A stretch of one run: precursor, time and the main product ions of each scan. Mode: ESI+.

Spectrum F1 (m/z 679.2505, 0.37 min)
        MZ norm. int.
---------------------
  337.1041         52
  338.1114          6
  365.1351        100
  366.1375         23

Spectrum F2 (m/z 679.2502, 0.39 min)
        MZ norm. int.
---------------------
  337.1037         55
  338.1060         15
  365.1341        100
  366.1361         29
  367.1380          5

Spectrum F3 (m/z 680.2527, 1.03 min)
        MZ norm. int.
---------------------
  243.0955          6
  323.1446          3
  337.1028         44
  365.1340        100
  366.1454         12
  461.9202          3

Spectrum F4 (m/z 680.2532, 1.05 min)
        MZ norm. int.
---------------------
  157.0816          3
  243.0939          3
  244.1006          4
  277.0412          4
  300.8396          3
  337.1034         52
  338.1070         18
  365.1335        100
  366.1353         21
  367.1472          7
  436.8123          3
  534.8165          5
  616.7194          4
  623.0812          3
  673.8489          3

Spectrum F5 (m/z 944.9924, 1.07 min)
        MZ norm. int.
---------------------
  167.0561         15
  233.0696         24
  337.1064         32
  338.1025         19
  407.2763         12
  611.9464         14
  638.9658         14
  687.0661         21
  697.9819         13
  700.6782         15
  704.8001         16
  747.9158         16
  878.4309         13
  945.0049        100

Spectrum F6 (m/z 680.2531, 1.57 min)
        MZ norm. int.
---------------------
  183.0957          4
  292.8861          4
  337.0420          5
  337.1013         67
  338.1123         27
  365.0897          6
  365.1353        100
  365.4402          3
  366.1407         27
  367.1463          8
  546.7566          7
  622.3613          5
  652.6906          4

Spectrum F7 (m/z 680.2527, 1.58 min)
        MZ norm. int.
---------------------
  111.0773          3
  183.0949          4
  337.1057         51
  338.1079         17
  339.2117          3
  365.1346        100
  366.1372         26
  367.1432         12
  415.9965          4
  456.9459          5
  475.0601          4
  562.8069          3
  567.8435          3
  570.7811          3
  605.2628          3
  662.7643          4

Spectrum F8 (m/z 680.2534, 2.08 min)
        MZ norm. int.
---------------------
  184.1003          5
  337.1032         54
  338.1097         19
  339.0963          6
  365.1351        100
  365.3007          3
  366.1410         22
  367.1362          9
  388.2801          4
  423.1274          4
  442.7597          4
  485.8690          5
  490.7906          4
  558.7969          5
  561.8022          3
  568.8489          4
  597.9502          4
  598.7357          5
  618.7147          4
  621.3723          3
  633.1166          4

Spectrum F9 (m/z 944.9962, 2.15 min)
        MZ norm. int.
---------------------
  225.0938         13
  262.1078         15
  337.0986         37
  345.1093         14
  365.1324         20
  402.9429         22
  553.9620         24
  717.1979         14
  763.3246         18
  792.6365         17
  944.9944        100

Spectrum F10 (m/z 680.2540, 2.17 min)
        MZ norm. int.
---------------------
  106.0344          3
  233.0540          3
  337.1018         74
  338.0970          9
  338.1403          3
  365.1354        100
  366.1390         24
  367.1331          5
  367.1796          4
  531.9133          4
  576.0306          4

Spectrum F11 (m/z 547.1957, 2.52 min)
        MZ norm. int.
---------------------
  115.9568          5
  203.0272          5
  233.0793         17
  235.0847          5
  261.1097          5
  336.1303          4
  337.1017        100
  338.0095          6
  338.1057         41
  339.0808          5
  344.8453          6
  377.0777          4
  384.9458          5
  384.9989          5
  387.0804          4
  391.1865          7
  401.0937          4
  407.0534          5
  417.0100          5
  447.1696          4
  455.9267          5
  458.0851          4
  462.1135          6
  465.9388          6
  497.9690          5
  510.1591          4
  512.8642          4

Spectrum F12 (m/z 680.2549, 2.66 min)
        MZ norm. int.
---------------------
  337.1037         53
  338.1061         13
  365.1356        100
  366.1392         18
  483.0025          3

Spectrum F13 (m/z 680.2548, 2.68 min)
        MZ norm. int.
---------------------
  337.1031         48
  338.1161          7
  365.1346        100
  365.2061          4
  366.1364         32
  462.0188          3

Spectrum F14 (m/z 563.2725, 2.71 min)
        MZ norm. int.
---------------------
  179.1109         11
  217.1042          5
  223.0636          5
  225.0659          6
  225.1107          6
  229.0376          7
  249.1195          6
  249.1571        100
  250.1650         24
  260.9810          7
  295.1989          5
  299.0315          8
  317.1252          5
  332.9217          6
  337.0974         18
  348.9000          6
  366.9456          6
  367.0551          8
  370.1929          8
  403.0824          8
  425.0217          8
  428.9377          5
  447.9930         10
  462.9887          5
  473.0070          5
  549.2554          5

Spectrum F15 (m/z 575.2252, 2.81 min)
        MZ norm. int.
---------------------
  179.0000          8
  183.1008          6
  209.0587          5
  221.0670          8
  227.1556          5
  241.0675          7
  243.0999          7
  251.0849          5
  261.1097         29
  262.0284          8
  267.1233          5
  281.1336          8
  292.9893          5
  306.9892          5
  307.0630          6
  337.1021         59
  338.1064         25
  339.1093          6
  346.1088          5
  359.2589          5
  365.0809          5
  365.1357        100
  365.7242          7
  366.1341         24
  378.9854          7
  397.1267          5
  399.0128          6
  403.0838          7
  422.3023          5
  441.8208          7
  452.3448          7
  452.9017          6
  542.9552          6
  554.7541          6

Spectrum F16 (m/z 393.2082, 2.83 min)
        MZ norm. int.
---------------------
  124.0862          7
  157.0873          5
  163.0727         10
  165.0521          6
  167.0677          7
  175.0291          8
  177.0470          6
  178.9993          5
  183.0470          7
  193.0391          6
  195.1026          6
  207.0609          9
  223.0580          9
  233.0824         10
  236.8498          6
  242.9206          6
  249.0045          5
  257.1535          6
  283.9276          7
  291.9995          9
  300.0396          6
  312.9501          5
  315.9568         11
  342.8376          7
  356.0190          5
  391.2067          6
  393.2120        100

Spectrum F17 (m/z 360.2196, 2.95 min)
        MZ norm. int.
---------------------
  103.0350          7
  105.0334        100
  121.0632          6
  123.0387         12
  124.9911          5
  134.1142          7
  135.0511          6
  136.9949          7
  150.0617          5
  151.0028          6
  163.0750         71
  168.9691          8
  179.0306          5
  181.0522         10
  189.0626         10
  199.0562          6
  203.0633          7
  209.1951          6
  223.0169          6
  230.9775          6
  239.1552          6
  244.0459          8
  247.1230          9
  259.1027          7
  261.9086          8
  264.1519          8
  267.9559          8
  275.0730          8
  276.9003         10
  300.9636          7
  302.1085          6
  303.1348          6
  315.0322          5
  324.0058          7
  333.2462          6
  358.2637          6

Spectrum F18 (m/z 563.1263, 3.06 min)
        MZ norm. int.
---------------------
  133.0868         14
  154.9956          6
  159.1112          7
  160.0034          6
  172.0461          6
  175.1047          8
  177.0075         11
  193.0466          7
  217.0792         10
  221.1115          6
  235.0451          6
  251.1229        100
  252.1287         18
  261.0292          7
  263.0274          6
  313.0603         19
  316.1243          7
  317.1136          6
  319.0736          7
  329.1784          7
  333.0482          7
  335.0906          6
  337.1005         42
  351.0703          7
  365.1283         24
  369.0118          6
  373.0657          6
  385.0834          8
  386.4749          6
  403.0867         12
  421.1202          8
  445.1052          7
  466.0941          8
  517.1175         13
  535.1481          9
  549.0150          7

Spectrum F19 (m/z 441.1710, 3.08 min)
        MZ norm. int.
---------------------
   84.0767          8
  111.0461         11
  141.0155         10
  167.0846         10
  169.0488         10
  172.9447          7
  179.0194          7
  182.9958          7
  189.0149         10
  201.0346          9
  203.0566          7
  204.0717          8
  205.0768         12
  205.1141          8
  221.0821         11
  225.1663         10
  233.0749         13
  237.1138          7
  238.0772          8
  241.1449         10
  244.0071          8
  245.1398          7
  251.1035          9
  259.1288          8
  260.0904          8
  271.8772         12
  271.9850          9
  280.0707          8
  285.0296         10
  291.9532          8
  355.9486          8
  363.0057          8
  389.1730          7
  438.2389         30
  439.2376         24
  441.1715        100

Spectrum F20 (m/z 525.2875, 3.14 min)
        MZ norm. int.
---------------------
  109.0983          5
  112.0731          5
  129.1005          7
  152.0048          5
  174.0520          7
  191.1013          5
  193.0793          6
  211.0742          5
  216.0941          5
  241.1223          7
  243.0900          5
  255.0283          6
  263.0569          5
  266.0728          5
  267.0905          5
  276.1148          5
  282.1056          8
  286.9815          6
  292.9255          5
  318.6626          6
  324.8030          6
  331.1057          6
  337.1025         25
  337.6895          5
  338.0975         10
  345.0550          5
  351.8576          5
  365.1410          6
  379.9204          5
  404.0266          5
  409.1822          5
  457.0656          8
  479.2426          5
  481.1431          5
  523.2360          9
  525.2862        100

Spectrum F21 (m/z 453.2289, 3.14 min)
        MZ norm. int.
---------------------
  122.0755          5
  128.0775          5
  149.0578          6
  151.0740          5
  176.1067          7
  181.0466          9
  183.0498          5
  201.0352         10
  202.0833          7
  207.0513          6
  209.0476          5
  225.0478          5
  231.0506          7
  233.0383          7
  233.0784          8
  251.0780          5
  259.0924          5
  267.1619          5
  277.0947         11
  279.9786          7
  282.9905          5
  294.9729          5
  299.1064          5
  302.1273          5
  302.8140          5
  319.8457          5
  375.0500          5
  384.9684          6
  391.2065          7
  407.0825          5
  409.1616          8
  415.2014          6
  435.2199        100
  436.2193         25
  451.2090          7
  453.2328         77

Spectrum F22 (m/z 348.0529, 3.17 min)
        MZ norm. int.
---------------------
   97.0126          7
  105.0627          9
  109.0271          9
  123.0456          6
  125.0246          9
  129.0050         10
  130.0493          7
  152.9984          8
  153.0430          7
  153.0575          6
  156.0510          6
  170.0024         18
  173.0492          8
  179.0007          7
  183.0380          9
  193.0840          6
  196.0052        100
  197.0126         19
  197.0595          7
  197.0925          8
  214.0583          7
  220.8760          6
  226.9371          8
  231.0504          6
  236.0805          6
  241.0901          8
  242.1045          6
  254.1145          6
  255.0853          6
  288.0821          6
  295.0400          7
  300.0867          7
  303.0829          7
  303.1291          7
  304.0398          6
  348.0498          8

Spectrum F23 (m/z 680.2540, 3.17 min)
        MZ norm. int.
---------------------
  337.1044         42
  338.1040         11
  339.1089          3
  365.1349        100
  366.1382         28
  367.1397          3

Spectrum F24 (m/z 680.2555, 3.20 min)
        MZ norm. int.
---------------------
  337.1028         46
  338.1043          8
  365.1355        100
  366.1373         20

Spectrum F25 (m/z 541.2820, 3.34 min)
        MZ norm. int.
---------------------
  114.0354          6
  149.0607          6
  155.0313          7
  155.9824          7
  178.9961          7
  193.0087          7
  195.0321          6
  211.0853          7
  246.9496          9
  255.1110          8
  277.1055          7
  283.1555          8
  303.0592         10
  303.1067          7
  309.8991          8
  325.1479         10
  337.1012         21
  354.0654          7
  367.0948          7
  368.0540          7
  380.9617          6
  404.9662          7
  409.1657          6
  422.3342          9
  433.1741         12
  454.1733          7
  479.1890         10
  480.1824          9
  481.2602         18
  481.9818          6
  483.0238          7
  497.2443          7
  522.7661          7
  523.2669         51
  539.2709         13
  541.2806        100

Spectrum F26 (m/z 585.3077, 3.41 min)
        MZ norm. int.
---------------------
   91.0537          3
  149.0574          6
  169.0783          3
  170.0771          4
  181.0456          9
  204.9802          4
  217.0914          3
  218.1140          4
  268.1351          4
  269.1357          6
  271.1563          3
  283.1123          4
  287.0764          4
  302.1060          3
  305.0989          4
  321.1248          4
  324.2002          4
  331.0249          4
  337.1012         18
  355.1416          5
  372.0914          4
  373.1228          5
  397.9707          4
  409.1114          4
  420.1257          4
  427.8385          3
  437.1353          4
  523.3995          5
  565.2915          6
  567.3004         24
  568.2964          8
  568.9304          3
  570.3182          6
  583.2881         11
  583.3430          4
  585.3088        100

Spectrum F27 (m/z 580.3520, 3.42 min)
        MZ norm. int.
---------------------
  133.0811          5
  173.0531          4
  181.0439          8
  193.0477          5
  207.0990         28
  208.0952          5
  219.0687          5
  249.1086          7
  263.1204          7
  264.1229          5
  265.1380         63
  266.1445          7
  267.1255          5
  267.1558         24
  284.1208          4
  286.1747          4
  304.1150          4
  309.0726          4
  323.1600          5
  330.0591          4
  337.1046        100
  338.1154         17
  357.1777          5
  365.1313         10
  366.1405         11
  367.1425          5
  386.0255          6
  392.1755          4
  420.9941          5
  435.2215          5
  459.1119          4
  471.2415          8
  478.2461          6
  515.1223          5
  567.2881          4
  580.3522          6

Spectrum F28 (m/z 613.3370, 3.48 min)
        MZ norm. int.
---------------------
   85.0669          4
  181.0533          7
  191.0758          3
  197.0672          3
  211.0736          3
  211.0967          4
  224.9398          4
  245.1276          4
  253.0734          3
  267.1581          4
  271.1523          4
  299.0749          5
  311.1519          4
  322.0776          4
  337.1025          4
  339.0404          3
  339.1030          5
  365.1349         13
  366.1369         12
  367.0844          4
  367.1409          6
  372.9939          4
  383.0906          4
  389.0863          4
  394.2344          4
  408.9322          4
  422.1987          3
  443.1909          5
  451.0568          5
  461.2013          4
  477.1143          4
  504.0936          4
  513.6275          3
  568.0717          4
  611.3231         15
  613.3417        100

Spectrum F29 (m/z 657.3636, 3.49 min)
        MZ norm. int.
---------------------
  177.0048          4
  181.0546          4
  189.0435          5
  263.0487          3
  267.1506          4
  294.0564          4
  295.0460          4
  301.1107          4
  332.1411          4
  337.1074          9
  338.1144         14
  339.1047         10
  339.1378          5
  340.1835          4
  341.0162          4
  365.1350          4
  388.4637          6
  396.1170          4
  401.0758          5
  407.0493          5
  413.1826          3
  413.2731          4
  415.0485          4
  420.7909          4
  432.7162          5
  452.0568          4
  464.6855          4
  500.0141          4
  509.0651          4
  559.5818          5
  572.6832          4
  598.8971          3
  621.1908          3
  639.1938          5
  655.3237          6
  657.3672        100

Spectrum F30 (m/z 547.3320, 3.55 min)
        MZ norm. int.
---------------------
  133.0871          8
  145.0531          3
  181.0494          3
  188.0758          3
  209.0427          3
  233.0719          5
  235.0929          4
  237.1075          3
  249.0654          4
  254.1175          3
  255.0589          3
  267.1628          4
  269.0327          3
  294.9813          3
  318.0877          3
  321.1251          6
  324.1834          3
  335.1275          4
  337.1035        100
  338.1109         18
  339.1098         11
  357.9790          4
  363.0204          4
  385.1897          3
  385.9867          3
  404.1594          3
  412.1810          4
  418.5008          4
  455.2230          3
  493.1373          3

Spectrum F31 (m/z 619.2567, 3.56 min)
        MZ norm. int.
---------------------
  139.0888          9
  181.0434         11
  191.0913         11
  193.0854          8
  227.0632          9
  251.0857          8
  271.0780         10
  273.0611         11
  282.0463          8
  307.1492         11
  309.1223          7
  311.1408         22
  331.0966          8
  337.1023         20
  338.1169         11
  349.1139         14
  360.1836          8
  365.1402         22
  367.2043         12
  369.1110          8
  380.1835         13
  388.1242          7
  395.4837         11
  413.1718          7
  427.6514          9
  456.1179          8
  465.0882          8
  469.0396         10
  473.1951         10
  505.1470          8
  509.0496          7
  515.2905          7
  534.1953          8
  541.1578          8
  554.1844          7
  619.2559        100

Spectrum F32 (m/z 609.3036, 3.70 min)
        MZ norm. int.
---------------------
  109.0674          4
  113.0585          4
  133.0983          4
  160.0368          5
  189.0030          3
  243.0949          3
  254.0988          3
  257.1010          4
  262.8904          3
  265.0985          4
  265.1417         12
  267.1540        100
  268.1580         16
  278.0220          6
  291.1213          4
  293.1310         10
  295.1130          6
  295.1512         17
  296.1556          6
  318.0581          3
  327.0694          4
  337.1093         10
  338.1169          3
  355.0142          5
  365.1343         39
  366.1364          9
  367.2164          6
  380.1056          3
  422.1142          3
  423.0487          4
  425.1317          4
  458.9868          4
  563.7510          4

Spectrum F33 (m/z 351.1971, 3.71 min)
        MZ norm. int.
---------------------
   89.0579          7
  105.0332          8
  114.0380         24
  137.0561          7
  142.0329          8
  143.1092          7
  147.0424          6
  160.0421        100
  160.1372          8
  161.0436         19
  167.0838          9
  174.0486          7
  181.0544         10
  189.0360          6
  191.0818         26
  191.1115          6
  199.0403          7
  218.0893          6
  219.0114          6
  219.1002          8
  230.1206          8
  237.1028         11
  243.1032          6
  245.0660          6
  247.0883          6
  249.1079          8
  251.0647         11
  257.0695          8
  265.1241          6
  267.0768         10
  272.1407          7
  290.0744          8
  309.1606          7
  337.0203          7
  341.1684          6
  349.1707         11

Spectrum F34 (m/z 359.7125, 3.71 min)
        MZ norm. int.
---------------------
   97.0976          7
  105.0333         51
  106.0432          8
  109.1035          6
  133.0874          7
  140.1113          7
  141.0914          5
  145.0158          5
  155.0997          5
  162.0552          6
  163.0748        100
  164.0785         20
  167.0683         10
  171.0761          5
  174.0670          6
  177.1150         11
  181.0502         14
  181.0853          5
  183.0682          6
  189.0595          6
  191.0354          5
  203.0544          6
  204.0550          5
  215.0846          5
  218.1002          6
  226.0302          7
  265.1178          5
  283.1240          6
  283.1723          5
  284.1364          6
  293.1407          7
  315.1174          5
  315.1510          8
  330.0548          5
  337.1734          7
  340.0273          6

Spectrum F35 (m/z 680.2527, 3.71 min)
        MZ norm. int.
---------------------
  337.1036         50
  338.1064         10
  339.1039          3
  365.1340        100
  366.1369         25

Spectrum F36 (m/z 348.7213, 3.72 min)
        MZ norm. int.
---------------------
   89.0581          8
  101.0566          6
  109.1192          6
  114.0349          9
  123.0801          8
  133.0837          8
  145.0157          6
  148.9867          6
  160.0424        100
  163.0254          6
  167.0650          8
  174.0485          8
  181.0431         10
  181.0603         10
  191.0774         34
  194.9462          6
  197.0157          8
  198.0574          6
  198.1093          6
  207.1052          7
  209.1147         12
  215.0222         16
  218.1140         10
  219.1056         10
  223.1289         10
  229.0762          7
  236.1017          6
  241.1646          9
  266.1252          6
  269.0486          6
  269.1208          7
  291.0857          9
  302.1458          6
  309.0052          7
  329.1925         11
  347.1933          8

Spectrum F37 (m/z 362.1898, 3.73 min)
        MZ norm. int.
---------------------
  105.0329        100
  105.0856          9
  106.0377          8
  123.0441          9
  135.0759          8
  145.0647          8
  149.0585          7
  151.0618          7
  160.0400          7
  163.0742         94
  163.1156         10
  164.0765         21
  165.0746          9
  179.0034         11
  179.0724          7
  181.0461         34
  187.1118          7
  188.1024          8
  189.0446          7
  197.0108         19
  215.0262          8
  228.9792          7
  230.0583          7
  239.0497          7
  242.1431          7
  243.1023          8
  249.0558          9
  249.1191          8
  251.1235          9
  253.0809         10
  261.0372          7
  284.1004          7
  316.9373          8
  360.1786         16
  362.1848         30

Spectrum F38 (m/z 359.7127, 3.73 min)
        MZ norm. int.
---------------------
   89.0600         16
   95.0509          8
   99.0486          7
  105.0331         82
  106.0379         17
  109.1185          9
  114.0388          6
  133.0241          6
  133.0880          6
  135.0421         10
  149.0240         11
  163.0260          7
  163.0751        100
  164.0788         28
  175.0884          8
  177.0895          6
  178.1197          7
  181.0415          7
  181.0905          6
  205.0910          6
  209.0751          8
  214.9501          8
  215.0191         20
  217.0372         10
  218.1072         10
  237.0700          6
  243.0715          7
  247.0855          7
  260.0471          7
  277.0905         11
  323.1364          7
  333.0575          6
  337.1568          6
  354.9639          7
  357.0500          9
  357.1641          9

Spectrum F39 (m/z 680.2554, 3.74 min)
        MZ norm. int.
---------------------
  337.1039         55
  338.1100         14
  365.1341        100
  366.1371         22

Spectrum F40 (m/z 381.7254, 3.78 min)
        MZ norm. int.
---------------------
   89.0576        100
  102.0691         53
  117.0949         43
  133.0871         77
  135.0497         53
  137.0271         49
  141.0194         50
  149.0596         46
  158.0779         42
  163.0760         56
  177.1101         86
  181.0467         63
  207.0920         58
  208.0589         47
  215.0220         67
  225.0661         50
  240.0807         60
  249.1449         56
  250.0994         53
  254.9882         43
  266.1506         47
  267.0988         46
  272.1073         47
  277.0990         60
  277.1332         42
  282.0291         50
  284.1393         46
  286.1674         44
  293.1505         59
  303.1242         64
  318.1288         69
  325.1204         55
  359.1888         44
  362.1509         43

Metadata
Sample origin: Homo sapiens
MS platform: maXis
Study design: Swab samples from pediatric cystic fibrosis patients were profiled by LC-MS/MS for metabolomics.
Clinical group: pediatric cystic fibrosis
Method: maXis LC-MS/MS
Project: Pediatric CF samples
MassIVE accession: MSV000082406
